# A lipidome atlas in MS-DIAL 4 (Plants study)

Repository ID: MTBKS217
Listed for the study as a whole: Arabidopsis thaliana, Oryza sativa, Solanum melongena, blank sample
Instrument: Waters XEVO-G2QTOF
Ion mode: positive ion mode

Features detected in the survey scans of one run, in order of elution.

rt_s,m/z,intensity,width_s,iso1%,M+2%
658,813.820,5.4e2,4,-,-
658,171.134,5.3e2,4,-,-
658,1042.953,3.0e2,11,-,-
658,190.959,1.1e3,9,-,-
658,979.865,5.6e2,5,-,-
658,931.874,4.0e2,7,-,-
658,963.880,3.8e2,4,-,-
658,966.916,3.1e2,2,-,-
659,839.849,3.5e2,8,-,-
659,1033.923,3.5e2,3,-,-
659,916.703,3.3e2,6,-,-
660,921.830,1.4e3,5,76,35
660,812.819,1.1e3,8,-,-
660,485.425,8.7e2,3,-,-
660,986.920,8.0e2,3,-,-
660,1005.757,7.9e2,5,71,99
660,1032.961,3.9e2,7,-,-
660,812.807,9.2e2,7,-,-
660,814.815,5.3e2,3,-,-
660,891.871,5.0e2,4,-,-
660,107.969,4.0e2,4,-,-
660,1033.981,3.8e2,4,-,-
661,944.912,9.3e2,8,52,-
661,972.907,7.4e2,6,51,-
661,449.338,7.0e2,7,-,-
661,199.166,3.1e2,8,-,-
661,1014.936,1.8e3,7,-,-
661,279.161,1.2e3,8,-,-
661,922.841,8.7e2,5,54,-
661,838.845,7.6e2,5,-,-
661,930.895,6.7e2,4,-,-
661,937.809,5.0e2,7,-,-
661,1040.975,3.8e2,8,-,-
662,151.096,6.7e2,7,-,-
662,619.612,5.2e2,5,-,-
662,972.920,5.0e2,4,76,-
662,1133.813,3.2e2,5,-,-
663,959.841,1.2e3,6,-,-
663,1086.977,7.7e2,7,-,-
663,399.348,5.4e2,7,-,-
